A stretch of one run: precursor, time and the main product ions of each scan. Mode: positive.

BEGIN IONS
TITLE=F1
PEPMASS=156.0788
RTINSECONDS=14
95.061 999
68.050 154
83.061 145
96.063 83
82.053 56
86.096 47
81.045 45
67.042 32
END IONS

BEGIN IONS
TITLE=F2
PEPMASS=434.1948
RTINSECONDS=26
169.098 999
434.189 897
201.070 560
127.087 515
392.179 292
416.179 166
72.081 163
323.157 155
240.171 154
272.142 153
257.198 143
306.131 129
159.061 120
289.170 118
112.039 111
84.081 107
417.175 105
374.169 103
END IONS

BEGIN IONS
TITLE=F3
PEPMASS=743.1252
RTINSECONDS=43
622.029 999
122.096 211
105.070 157
623.035 134
644.011 122
123.100 30
645.016 27
END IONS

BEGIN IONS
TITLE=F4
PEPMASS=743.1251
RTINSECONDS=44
622.029 999
122.096 218
105.070 180
623.034 145
644.015 75
624.034 35
123.099 20
END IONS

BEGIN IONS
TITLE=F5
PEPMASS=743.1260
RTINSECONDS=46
622.029 999
122.096 212
623.032 170
105.070 160
644.008 46
END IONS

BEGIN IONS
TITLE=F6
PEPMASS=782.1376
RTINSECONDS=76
144.081 999
161.107 283
622.025 170
157.084 61
145.085 56
623.036 46
162.113 41
END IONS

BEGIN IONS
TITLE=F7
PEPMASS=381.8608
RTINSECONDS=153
110.071 999
156.076 722
117.066 166
255.145 165
127.051 136
287.148 131
120.082 122
70.065 118
86.097 112
95.060 107
199.108 102
112.088 100
111.072 90
136.076 84
298.171 79
304.170 76
183.112 70
145.060 70
END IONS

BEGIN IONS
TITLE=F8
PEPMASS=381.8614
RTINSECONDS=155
110.071 999
156.077 553
173.128 520
117.067 237
86.097 174
129.105 166
70.065 140
60.046 102
143.080 101
172.072 101
111.075 96
72.081 95
201.125 88
87.055 81
120.079 81
255.150 75
186.092 67
147.114 67
END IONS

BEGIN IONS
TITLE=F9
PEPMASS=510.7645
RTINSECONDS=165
230.114 999
70.066 225
482.200 214
239.116 121
213.089 111
317.149 111
244.130 105
315.134 101
110.070 87
231.112 85
354.149 72
133.062 65
465.205 59
329.179 56
396.205 54
215.140 53
248.121 48
290.126 46
END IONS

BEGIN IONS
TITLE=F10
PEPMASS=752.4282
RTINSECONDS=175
526.249 999
527.257 263
429.199 145
332.138 95
227.176 49
303.137 37
621.343 37
128.070 36
646.296 34
135.046 33
602.024 33
END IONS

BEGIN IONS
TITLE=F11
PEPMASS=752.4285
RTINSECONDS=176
526.249 999
527.250 330
429.197 243
332.142 78
430.201 65
473.243 54
622.027 50
END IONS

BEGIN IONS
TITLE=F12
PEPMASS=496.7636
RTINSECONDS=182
86.098 999
199.181 604
227.175 249
229.157 193
136.075 168
342.207 122
201.122 117
344.180 113
173.128 109
488.246 107
470.238 98
200.184 95
369.189 95
480.711 95
267.135 92
116.070 91
247.123 88
326.171 87
END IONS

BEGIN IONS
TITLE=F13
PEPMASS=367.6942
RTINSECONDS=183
263.139 999
201.124 784
86.097 668
120.081 401
129.103 364
156.102 326
70.065 259
141.103 242
264.141 223
226.118 158
85.087 99
116.073 97
183.116 93
84.082 92
184.110 86
209.088 81
88.039 81
265.145 77
END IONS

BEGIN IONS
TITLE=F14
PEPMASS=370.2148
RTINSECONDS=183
263.141 999
201.123 984
120.082 593
86.098 388
129.104 261
70.066 228
156.103 191
226.120 166
264.143 147
84.083 132
215.137 131
184.096 126
197.125 104
177.055 98
130.107 97
141.100 97
225.120 92
214.156 81
END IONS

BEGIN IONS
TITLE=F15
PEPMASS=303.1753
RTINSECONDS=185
180.101 999
121.089 315
138.092 248
124.075 238
120.081 150
134.096 127
181.105 107
107.067 76
86.098 66
136.112 63
107.049 56
110.097 53
135.103 48
106.062 46
162.093 43
253.168 42
96.081 41
72.082 32
END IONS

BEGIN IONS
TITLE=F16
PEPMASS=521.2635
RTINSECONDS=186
86.097 999
159.090 631
256.096 550
120.082 520
229.156 505
242.154 484
253.128 419
129.102 374
270.145 368
136.078 358
156.084 353
299.057 338
131.009 308
146.062 308
210.082 308
331.180 298
462.221 298
70.066 288
END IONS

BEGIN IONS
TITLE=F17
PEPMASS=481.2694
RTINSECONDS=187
481.263 999
110.072 162
86.096 54
136.074 46
251.148 45
348.170 43
129.104 40
285.119 36
187.106 35
120.083 33
479.259 33
105.068 33
269.162 31
104.052 29
351.925 29
147.093 28
320.051 28
382.191 28
END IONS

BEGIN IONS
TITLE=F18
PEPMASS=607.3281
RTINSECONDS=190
272.176 999
159.092 318
300.170 273
448.735 220
86.097 180
457.738 140
101.069 137
200.145 121
273.177 112
170.058 111
599.310 105
255.146 102
514.296 93
598.800 91
458.237 87
215.138 86
428.222 82
283.149 77
END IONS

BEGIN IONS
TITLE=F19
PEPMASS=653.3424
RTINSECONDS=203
653.337 999
215.138 48
86.095 44
427.217 37
234.134 36
201.123 30
622.026 29
326.097 27
196.121 25
120.084 24
383.156 23
380.033 22
336.194 21
141.103 21
332.166 20
143.121 20
169.132 20
END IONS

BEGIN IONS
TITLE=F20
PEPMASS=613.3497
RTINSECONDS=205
613.341 999
120.080 41
187.108 41
70.067 40
86.096 40
289.152 37
229.151 34
339.110 28
136.075 25
409.215 24
END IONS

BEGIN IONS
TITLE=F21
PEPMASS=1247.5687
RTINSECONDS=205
987.454 999
986.469 641
986.427 533
END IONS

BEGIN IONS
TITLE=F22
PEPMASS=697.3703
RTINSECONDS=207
215.140 999
695.344 731
694.699 648
86.097 638
70.032 592
483.056 574
120.082 555
411.279 555
END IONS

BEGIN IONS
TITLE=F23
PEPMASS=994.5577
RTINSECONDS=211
768.376 999
994.548 481
769.382 440
770.384 77
671.324 72
734.404 22
END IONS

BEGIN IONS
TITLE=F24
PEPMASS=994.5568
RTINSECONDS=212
768.376 999
994.544 425
769.381 370
770.382 124
671.327 67
672.321 30
END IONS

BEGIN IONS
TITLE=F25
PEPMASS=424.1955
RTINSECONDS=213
180.102 999
124.076 205
303.172 100
181.106 100
120.081 27
162.090 21
END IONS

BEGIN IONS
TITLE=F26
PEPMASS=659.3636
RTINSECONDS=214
229.155 999
333.139 359
228.102 254
493.285 232
230.157 227
493.797 174
246.108 158
377.224 155
315.128 131
305.145 119
536.802 87
537.296 73
472.296 62
602.018 61
129.104 59
147.074 57
171.116 55
511.286 55
END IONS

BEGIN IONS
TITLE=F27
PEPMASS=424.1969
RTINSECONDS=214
180.102 999
124.077 265
120.081 196
181.106 116
303.173 83
86.096 70
121.089 69
257.133 64
84.959 62
210.062 59
159.090 57
220.938 56
188.072 53
253.069 49
289.343 48
273.050 45
213.096 44
298.134 43
END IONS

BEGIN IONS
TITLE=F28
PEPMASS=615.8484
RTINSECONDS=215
229.154 999
493.289 431
70.065 191
159.079 171
230.157 163
537.306 146
376.224 140
536.805 132
559.336 116
493.788 115
120.080 97
472.284 86
384.230 77
246.103 73
527.798 73
131.083 70
132.087 66
185.095 65
END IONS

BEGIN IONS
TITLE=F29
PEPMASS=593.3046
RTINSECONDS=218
343.166 999
593.300 220
344.169 182
120.081 139
451.213 100
362.172 86
219.148 78
180.103 67
466.233 51
467.238 48
591.300 47
450.204 45
452.209 45
492.245 41
247.146 41
187.104 38
229.152 34
468.219 33
END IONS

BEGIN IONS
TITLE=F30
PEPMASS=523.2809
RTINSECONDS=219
523.273 999
520.254 137
520.775 64
89.061 61
521.263 61
204.066 60
520.748 58
419.772 57
294.153 56
116.075 55
86.098 51
397.008 51
520.188 51
326.065 48
337.143 48
320.997 45
422.373 45
465.471 44
END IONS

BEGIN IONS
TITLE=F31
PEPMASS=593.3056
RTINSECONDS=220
343.167 999
344.169 278
593.306 189
120.082 182
247.150 85
159.076 79
451.206 75
362.171 71
466.230 67
86.098 64
274.100 58
129.104 53
469.220 49
235.102 47
575.284 46
187.105 45
303.175 44
233.164 41
END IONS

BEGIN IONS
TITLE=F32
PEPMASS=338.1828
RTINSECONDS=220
136.076 999
164.071 885
124.076 266
165.076 260
125.080 81
106.067 76
137.082 75
236.038 70
182.085 58
166.085 46
224.941 46
163.035 43
324.157 43
END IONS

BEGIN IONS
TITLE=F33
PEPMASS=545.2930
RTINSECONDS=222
159.093 999
229.155 881
542.285 796
542.774 686
303.170 575
543.283 575
183.082 450
271.145 431
70.064 424
456.239 424
466.190 424
217.138 405
360.875 405
519.208 392
331.179 379
432.044 379
526.325 372
END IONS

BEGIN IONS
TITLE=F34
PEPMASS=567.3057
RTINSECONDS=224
567.300 999
564.287 127
229.156 93
564.798 63
133.085 60
287.149 46
303.172 45
305.164 44
219.146 39
221.140 34
END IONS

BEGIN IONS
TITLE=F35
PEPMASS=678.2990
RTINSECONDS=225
302.150 999
70.065 121
303.154 121
205.100 80
159.089 66
675.413 64
389.193 62
610.602 54
672.951 54
188.072 53
676.359 45
627.236 43
678.292 43
589.099 41
END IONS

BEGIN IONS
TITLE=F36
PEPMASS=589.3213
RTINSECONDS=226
589.312 999
586.297 223
587.313 131
586.805 114
89.060 113
578.331 72
291.184 69
86.099 68
217.107 64
136.076 58
229.157 58
177.115 56
570.257 56
228.138 52
331.142 52
305.162 51
250.118 45
375.208 45
END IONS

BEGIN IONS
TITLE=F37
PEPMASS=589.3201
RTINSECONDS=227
586.803 999
586.297 742
89.061 320
586.045 317
133.086 263
571.222 257
559.289 250
101.072 238
177.110 222
155.068 212
216.144 212
587.281 212
376.154 209
439.193 206
487.212 206
422.212 187
147.118 184
587.814 184
END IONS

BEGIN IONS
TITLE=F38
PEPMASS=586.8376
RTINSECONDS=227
86.097 999
133.084 774
263.143 701
226.956 688
229.162 628
407.146 556
217.111 549
89.062 542
481.257 470
215.140 457
521.263 457
213.259 423
333.174 417
343.149 404
188.111 397
272.184 384
557.997 384
455.077 377
END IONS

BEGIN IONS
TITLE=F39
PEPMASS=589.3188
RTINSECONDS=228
589.310 999
586.299 235
586.804 131
466.197 95
132.103 85
422.217 85
263.137 78
571.244 74
199.182 73
393.211 67
89.060 66
499.201 66
439.192 63
229.153 60
139.042 59
226.953 59
318.180 59
413.190 59
END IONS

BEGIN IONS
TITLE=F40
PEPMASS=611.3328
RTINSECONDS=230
611.324 999
608.316 201
608.819 155
609.324 91
261.133 38
133.085 36
419.231 35
199.098 32
287.146 32
243.124 32
166.084 29
222.137 29
95.049 27
609.237 27
END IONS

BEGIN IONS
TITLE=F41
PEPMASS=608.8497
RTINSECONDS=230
607.318 999
589.300 382
133.088 340
481.200 217
600.336 187
534.861 185
590.309 180
607.252 167
305.162 165
329.171 160
366.239 160
593.744 145
132.983 142
295.018 142
517.166 142
END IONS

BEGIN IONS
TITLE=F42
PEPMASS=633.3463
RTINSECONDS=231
633.338 999
630.823 120
133.085 117
89.060 92
630.330 85
215.140 48
631.336 47
180.105 43
437.236 40
183.086 39
185.094 39
308.096 38
331.175 38
283.177 38
483.038 38
END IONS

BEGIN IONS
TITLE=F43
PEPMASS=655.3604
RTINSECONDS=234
655.353 999
652.337 105
652.842 82
653.286 74
325.154 56
341.151 55
177.115 50
481.726 47
653.343 40
500.206 38
494.938 34
END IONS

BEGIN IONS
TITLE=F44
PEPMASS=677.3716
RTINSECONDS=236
674.855 999
674.354 929
437.234 778
86.097 707
675.359 672
481.266 663
533.132 628
273.141 592
441.202 584
622.037 584
640.971 566
652.998 566
647.434 557
303.171 548
663.283 548
336.151 522
593.098 513
674.743 504
END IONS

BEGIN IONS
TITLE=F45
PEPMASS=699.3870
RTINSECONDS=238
699.377 999
644.007 252
133.087 136
696.369 119
696.877 112
89.059 98
697.432 95
697.283 72
622.024 70
300.196 61
117.092 58
227.177 55
293.116 54
132.985 51
239.149 47
END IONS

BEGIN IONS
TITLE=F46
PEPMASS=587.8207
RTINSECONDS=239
215.139 999
216.145 192
244.127 84
464.184 79
510.262 79
586.046 68
245.135 60
303.176 60
201.123 59
136.078 56
358.216 54
393.215 51
585.321 50
297.144 49
462.213 48
346.174 47
END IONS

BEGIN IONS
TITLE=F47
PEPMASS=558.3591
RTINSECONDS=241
558.355 999
540.345 327
541.347 141
522.330 82
542.341 54
504.332 46
505.326 39
478.343 37
294.182 33
316.088 32
303.166 31
229.162 30
360.054 29
153.064 28
373.182 28
END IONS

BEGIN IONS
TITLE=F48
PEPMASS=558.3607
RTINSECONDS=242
558.355 999
540.347 249
541.346 89
229.154 87
124.093 59
170.094 51
447.146 49
129.101 43
504.219 39
END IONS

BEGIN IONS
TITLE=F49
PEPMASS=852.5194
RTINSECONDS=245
852.509 999
303.171 69
619.313 38
742.711 33
END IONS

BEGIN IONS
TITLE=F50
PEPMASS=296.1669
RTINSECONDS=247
124.076 999
125.083 467
285.162 423
110.061 387
96.081 331
164.070 260
136.076 173
271.146 170
211.130 130
212.130 121
81.059 115
282.139 98
180.104 97
126.088 91
225.139 91
214.915 78
286.164 76
279.149 71
END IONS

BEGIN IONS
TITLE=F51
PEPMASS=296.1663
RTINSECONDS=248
124.076 999
125.083 418
285.160 293
110.061 268
164.071 227
96.081 129
283.145 108
136.076 106
211.123 105
126.089 91
225.139 87
270.135 86
286.162 69
180.101 66
106.066 61
81.058 60
271.142 52
284.153 51
END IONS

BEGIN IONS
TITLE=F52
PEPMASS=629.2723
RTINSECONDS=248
629.266 999
506.198 630
399.123 481
343.166 366
400.126 261
507.199 243
524.206 219
381.114 217
591.316 196
505.186 136
622.032 118
344.170 103
613.297 101
525.207 95
401.131 93
467.237 64
382.119 61
365.147 59
END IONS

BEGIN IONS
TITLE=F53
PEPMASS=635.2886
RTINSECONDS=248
387.131 999
512.213 787
635.280 769
343.165 472
388.134 281
591.316 280
389.145 194
468.222 188
513.222 139
345.151 110
365.147 97
613.307 87
466.232 86
592.316 79
615.277 74
490.229 72
344.169 71
469.231 65
END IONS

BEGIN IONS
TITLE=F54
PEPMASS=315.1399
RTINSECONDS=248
125.084 999
124.076 994
126.091 811
110.060 488
262.103 88
249.159 80
178.074 71
271.110 71
106.063 70
202.029 67
309.091 66
245.122 64
260.934 62
111.064 61
112.116 59
233.824 58
306.968 57
303.082 55
END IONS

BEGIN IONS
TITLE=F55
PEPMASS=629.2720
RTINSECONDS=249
629.266 999
399.122 901
506.195 784
507.204 342
343.172 297
381.113 296
524.205 284
400.126 230
622.035 205
591.323 180
401.125 138
462.211 131
505.193 106
613.298 86
525.207 79
523.196 78
365.141 74
382.118 67
END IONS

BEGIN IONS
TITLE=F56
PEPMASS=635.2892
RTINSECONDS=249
387.130 999
512.214 615
635.280 554
388.134 258
343.166 225
591.319 205
513.217 203
468.229 164
343.136 131
365.146 114
344.172 96
389.146 85
622.037 82
325.149 69
344.144 69
592.308 67
345.151 65
613.284 61
END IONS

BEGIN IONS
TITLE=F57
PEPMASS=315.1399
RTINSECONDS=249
125.083 999
126.091 676
124.075 520
110.061 325
209.075 74
210.039 70
262.105 70
200.061 60
204.933 57
250.935 52
138.061 52
105.070 49
END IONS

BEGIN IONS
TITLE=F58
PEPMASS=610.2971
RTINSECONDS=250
365.148 999
490.234 906
591.317 863
592.318 442
343.164 354
325.156 327
569.315 326
491.237 239
489.229 222
507.198 151
608.325 147
287.141 144
313.157 133
607.315 124
468.230 114
589.301 110
366.153 109
593.359 107
END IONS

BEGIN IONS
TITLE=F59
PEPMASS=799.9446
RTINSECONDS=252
217.119 999
288.151 115
218.121 82
357.177 69
691.883 54
644.358 46
470.258 40
583.358 40
696.426 39
217.091 37
656.869 33
791.428 33
584.348 29
790.938 26
86.097 25
657.371 23
797.305 23
136.085 23
END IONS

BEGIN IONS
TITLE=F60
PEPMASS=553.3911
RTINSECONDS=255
553.386 999
128.070 472
337.252 410
499.356 399
145.099 322
481.341 299
517.360 288
163.108 241
535.371 179
500.358 171
518.366 166
227.144 127
338.257 105
482.343 93
319.240 81
464.325 80
100.077 69
199.148 69
END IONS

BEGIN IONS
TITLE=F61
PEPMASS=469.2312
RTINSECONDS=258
345.145 999
346.147 270
335.236 134
353.250 114
299.137 94
95.087 93
121.104 92
451.213 91
209.130 81
289.151 79
105.071 72
243.174 69
227.143 68
201.125 66
327.137 63
325.149 60
319.056 58
207.014 57
END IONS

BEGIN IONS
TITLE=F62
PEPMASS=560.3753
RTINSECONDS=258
560.368 999
524.347 475
506.339 380
542.360 356
507.342 210
543.361 139
525.350 101
170.095 94
462.351 35
255.106 28
105.072 28
511.316 27
508.343 27
166.085 26
506.426 26
419.192 23
125.093 23
147.117 23
END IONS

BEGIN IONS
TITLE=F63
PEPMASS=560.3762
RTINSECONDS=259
560.368 999
524.346 351
542.359 346
506.336 323
170.092 204
507.338 158
525.356 136
543.360 126
124.086 83
161.132 64
153.066 49
152.083 43
544.371 32
306.182 30
227.144 29
157.134 28
508.350 28
403.245 28
END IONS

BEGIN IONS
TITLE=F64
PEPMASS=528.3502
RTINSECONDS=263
156.077 999
528.345 699
110.071 445
157.078 149
301.152 143
138.070 93
327.168 71
366.992 71
111.074 64
196.098 60
499.971 57
188.916 55
299.117 53
246.081 51
89.111 50
155.894 50
236.014 49
290.074 49
END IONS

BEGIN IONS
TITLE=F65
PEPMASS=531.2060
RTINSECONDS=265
142.939 999
335.240 170
411.250 121
253.159 101
144.938 91
353.247 87
531.205 85
528.337 77
130.049 67
148.056 66
156.078 63
529.350 59
110.076 55
124.075 54
404.114 52
317.227 51
211.150 49
226.955 47
END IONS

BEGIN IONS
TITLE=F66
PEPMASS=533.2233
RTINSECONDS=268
142.939 999
335.234 132
413.266 109
414.270 59
411.254 57
355.267 53
119.088 52
530.325 52
435.234 50
180.100 47
347.071 47
482.292 47
353.251 46
481.242 42
442.295 40
447.236 37
490.975 37
411.031 36
END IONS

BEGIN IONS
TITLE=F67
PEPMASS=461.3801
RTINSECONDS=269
461.373 999
444.349 631
445.352 254
335.242 85
443.361 77
221.137 70
411.057 59
426.337 58
282.135 55
72.081 53
223.151 48
325.115 46
261.161 43
END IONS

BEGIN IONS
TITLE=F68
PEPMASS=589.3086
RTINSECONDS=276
464.217 999
465.224 886
462.204 463
463.210 390
466.229 379
589.300 233
343.167 215
421.238 188
348.208 180
392.197 179
346.193 155
406.211 148
390.182 127
467.236 106
587.286 100
404.195 100
419.223 87
299.141 70
END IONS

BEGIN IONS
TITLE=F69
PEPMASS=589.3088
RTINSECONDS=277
464.218 999
465.224 893
466.228 319
589.303 277
348.208 223
421.236 205
406.212 180
462.202 180
463.209 124
346.191 102
392.197 99
343.166 82
405.204 82
422.238 70
447.216 70
299.140 67
467.234 61
349.209 49
END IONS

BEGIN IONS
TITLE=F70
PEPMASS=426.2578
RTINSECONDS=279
371.258 999
353.248 979
389.268 525
335.241 326
372.262 231
390.271 178
406.725 169
408.243 168
416.743 142
416.241 138
336.239 135
245.154 124
354.252 123
373.267 122
415.232 118
408.283 110
399.229 107
243.176 87
END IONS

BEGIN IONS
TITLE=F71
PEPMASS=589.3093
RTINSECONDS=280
464.218 999
465.224 842
589.302 255
466.231 223
421.238 210
348.208 200
343.163 188
406.212 173
467.235 81
392.201 70
346.192 69
405.202 66
349.209 62
299.141 61
422.239 60
447.221 58
407.220 54
393.203 52
END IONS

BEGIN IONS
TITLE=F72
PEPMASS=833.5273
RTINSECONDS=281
427.246 999
431.277 321
428.249 312
429.260 284
430.261 78
373.272 68
447.270 58
432.281 57
353.250 51
448.281 50
445.260 43
389.267 39
370.970 29
706.372 25
540.183 24
709.274 24
787.875 22
449.289 22
END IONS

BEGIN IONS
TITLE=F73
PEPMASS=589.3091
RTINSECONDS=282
343.165 999
464.216 826
465.225 510
466.233 303
344.169 178
348.211 175
462.204 173
463.213 164
421.229 139
392.194 139
180.105 129
387.209 111
406.210 100
587.362 99
346.186 98
413.237 90
467.239 88
405.208 87
END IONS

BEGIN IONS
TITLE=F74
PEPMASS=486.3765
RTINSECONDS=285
486.370 999
468.360 898
112.086 380
450.347 358
95.061 342
469.361 295
359.161 267
451.347 155
345.143 108
360.165 93
470.366 69
483.355 51
452.357 40
433.345 39
96.063 34
109.101 32
90.976 29
384.890 29
END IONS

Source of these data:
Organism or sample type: Homo sapiens
Instrument: maXis
Preparation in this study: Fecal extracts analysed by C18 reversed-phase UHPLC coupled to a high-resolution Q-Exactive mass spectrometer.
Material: feces
Clinical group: Crohn's disease
Title: IBD Severity Part 2 Human Samples
